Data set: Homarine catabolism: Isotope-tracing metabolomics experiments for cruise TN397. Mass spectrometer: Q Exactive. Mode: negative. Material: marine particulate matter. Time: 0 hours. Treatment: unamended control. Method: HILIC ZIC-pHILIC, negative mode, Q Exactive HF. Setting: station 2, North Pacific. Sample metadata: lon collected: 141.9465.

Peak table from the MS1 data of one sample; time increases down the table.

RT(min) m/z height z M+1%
7.00 180.0774 5.6e4 - -
7.00 205.0728 5.5e4 - -
7.00 108.0444 5.4e4 - -
7.00 169.0513 5.2e4 - -
7.00 176.0460 5.1e4 - -
7.00 116.0343 4.6e4 - -
7.00 143.0354 4.3e4 - -
7.01 103.0390 6.8e4 - -
7.03 62.0120 5.3e4 - -
7.06 77.9685 7.3e4 - -
7.06 230.1048 5.3e4 - -
7.07 302.0010 6.4e4 - -
7.07 78.9657 5.7e4 - -
7.07 115.0058 4.4e4 - -
7.09 126.0299 5.9e4 - -
7.10 96.0444 4.9e4 - -
7.12 164.0571 6.3e4 - -
7.12 213.0736 6.1e4 - -
7.12 171.1384 4.5e4 - -
7.14 122.0350 4.6e5 - -
7.14 139.0505 9.8e4 - -
7.14 137.0540 7.3e4 - -
7.15 104.0244 1.7e5 - -
7.15 61.0359 1.1e5 - -
7.15 201.0778 8.5e4 - -
7.15 203.0935 7.0e4 - -
7.15 293.1765 6.0e4 - -
7.15 146.0465 5.9e4 - -
7.15 237.0892 5.7e4 - -
7.15 211.0736 5.0e4 - -
7.15 125.0711 4.7e4 - -
7.17 239.1401 6.2e4 - -
7.17 110.0237 5.7e4 - -
7.18 114.0186 1.2e5 - -
7.18 93.0197 6.0e4 - -
7.20 109.0050 1.2e5 - -
7.20 100.0030 4.8e4 - -
7.21 228.0889 6.9e4 - -
7.23 80.0107 4.4e4 - -
7.24 226.0834 7.4e4 - -
7.24 110.0713 5.9e4 - -
7.33 61.0165 4.7e5 - -
7.33 159.0292 1.9e5 - -
7.33 210.0783 1.1e5 - -
7.33 117.0448 9.1e4 - -
7.33 196.0625 8.1e4 - -
7.33 115.0292 7.8e4 - -
7.33 143.0355 7.3e4 - -
7.33 93.0276 5.8e4 - -
7.33 192.0881 5.6e4 - -
7.33 158.0547 4.4e4 - -
7.33 200.0575 4.3e4 - -
7.35 165.0775 9.1e4 - -
7.35 176.0824 4.5e4 - -
7.35 114.0551 4.3e4 - -
7.36 61.0174 4.5e5 - -
7.36 188.0574 6.4e4 - -
7.36 122.9748 5.8e4 - -
7.36 326.0588 5.6e4 - -
7.38 336.0797 7.0e4 - -
7.38 103.0390 6.1e4 - -
7.41 61.0011 3.5e5 - -
7.41 82.9598 4.9e4 - -
7.41 61.0104 4.8e4 - -
7.42 61.0270 9.6e4 - -
7.44 162.0415 3.6e5 - -
7.45 171.1384 4.8e4 - -
7.47 129.0377 2.8e5 - -
7.47 239.1401 5.8e4 - -
7.48 146.0453 7.8e4 - -
7.48 142.0402 7.8e4 - -
7.48 76.0110 5.8e4 - -
7.48 149.0825 5.8e4 - -
7.48 146.0545 5.2e4 - -
7.48 173.9569 4.2e4 - -
7.50 61.0430 6.0e4 - -
7.50 94.0036 5.5e4 - -
7.50 169.0515 5.3e4 - -
7.51 72.9919 8.9e4 - -
7.53 170.9963 9.3e4 - -
7.53 154.9467 6.5e4 - -
7.53 150.0165 6.4e4 - -
7.53 471.9436 5.3e4 - -
7.53 102.0185 4.4e4 - -
7.53 139.0617 4.4e4 - -
7.53 99.0554 4.3e4 - -
7.54 129.0378 3.0e5 - -
7.54 76.9869 2.7e5 - -
7.54 151.0506 5.6e4 - -
7.54 126.0300 5.1e4 - -
7.54 196.0625 4.3e4 - -
7.56 172.9574 2.2e5 - -
7.56 158.0716 5.2e4 - -
7.56 112.0143 4.5e4 - -
7.57 112.0506 7.2e4 - -
7.59 213.0737 7.3e4 - -
7.59 302.0010 6.1e4 - -
7.59 68.0243 5.2e4 - -
7.59 134.0588 4.1e4 - -
7.61 117.0196 7.0e4 - -
7.62 93.0447 5.2e4 - -
7.62 116.0344 4.9e4 - -
7.65 155.0819 1.8e5 - -
7.67 203.0823 1.3e5 - -
7.67 135.0384 4.4e4 - -
7.68 165.0188 5.5e4 - -
7.68 209.9591 5.5e4 - -
7.68 82.9598 4.9e4 - -
7.70 61.0013 3.1e5 - -
7.70 61.0105 4.9e4 - -
7.70 330.8619 4.6e4 - -
7.70 222.9699 4.1e4 - -
7.73 84.0444 7.0e4 - -
7.74 78.9543 6.9e4 - -
7.76 180.0522 9.9e4 - -
7.76 78.9657 8.2e4 - -
7.76 248.7664 5.9e4 - -
7.76 255.8819 5.8e4 - -
7.76 207.9611 4.9e4 - -
7.77 290.0073 8.6e4 - -
7.77 235.9115 6.4e4 - -
7.80 180.8264 1.1e5 - -
7.80 292.0052 7.7e4 - -
7.80 88.0029 7.5e4 - -
7.80 158.8444 6.9e4 - -
7.80 176.9041 6.3e4 - -
7.82 61.0358 1.0e5 - -
7.82 162.8403 6.6e4 - -
7.82 253.8836 4.7e4 - -
7.83 184.8224 1.1e5 - -
7.85 182.8244 2.1e5 - -
7.85 218.8960 6.8e4 - -
7.85 142.0403 5.2e4 - -
7.88 91.0210 2.4e5 - -
7.88 61.0043 1.4e5 - -
7.88 168.0495 1.4e5 - -
7.88 138.0221 1.0e5 - -
7.88 173.0925 6.6e4 - -
7.88 115.0049 5.9e4 - -
7.89 78.9312 6.9e4 - -
7.91 78.9542 1.2e5 - -
7.91 174.0779 8.3e4 - -
7.91 152.0458 5.9e4 - -
7.92 76.9869 2.7e5 - -
7.92 84.0080 2.1e5 - -
7.92 110.0237 9.4e4 - -
7.92 98.0349 5.8e4 - -
7.94 279.9202 1.3e5 - -
7.94 61.0271 1.2e5 - -
7.94 80.9287 1.1e5 - -
7.94 77.9684 6.4e4 - -
7.95 284.2682 7.3e4 - -
7.95 79.9562 7.0e4 - -
7.95 135.9700 5.9e4 - -
7.97 137.9397 2.6e5 - -
7.97 179.0750 1.4e5 - -
7.97 303.6814 1.3e5 - -
7.97 139.0505 8.2e4 - -
7.97 72.0079 8.2e4 - -
7.97 96.0080 7.3e4 - -
7.98 180.8416 2.4e5 - -
7.98 172.0622 1.1e5 - -
7.98 292.0053 9.2e4 - -
7.98 225.0892 6.3e4 - -
7.98 200.0938 6.0e4 - -
8.00 178.8435 2.9e5 - -
8.00 277.9225 2.8e5 - -
8.00 301.6836 1.3e5 - -
8.00 152.0015 1.2e5 - -
8.00 88.0029 1.0e5 - -
8.00 82.9598 7.8e4 - -
8.01 195.9976 3.7e5 - -
8.01 61.1152 3.5e5 - -
8.01 197.9955 3.1e5 - -
8.01 101.0597 2.2e5 - -
8.01 275.9243 1.7e5 - -
8.01 61.0045 1.6e5 - -
8.01 61.0097 7.8e4 - -
8.01 100.0029 6.0e4 - -
8.04 96.9838 1.2e5 - -
8.04 78.9304 1.2e5 - -
8.04 96.9106 1.0e5 - -
8.04 73.0158 7.0e4 - -
8.06 102.0550 2.2e5 - -
8.06 303.8868 1.9e5 - -
8.06 120.0193 5.2e4 - -
8.07 301.8887 2.4e5 - -
8.07 292.0054 9.3e4 - -
8.07 290.0073 8.4e4 - -
8.07 471.9431 6.9e4 - -
8.09 80.8773 2.4e5 - -
8.09 78.8808 2.0e5 - -
8.09 80.9535 1.6e5 - -
8.09 78.9544 1.3e5 - -
8.09 266.0899 1.1e5 - -
8.10 108.0387 6.3e4 - -
8.10 78.9658 5.9e4 - -
8.12 135.0303 1.3e5 - -
8.12 61.0270 1.2e5 - -
8.12 72.9919 1.0e5 - -
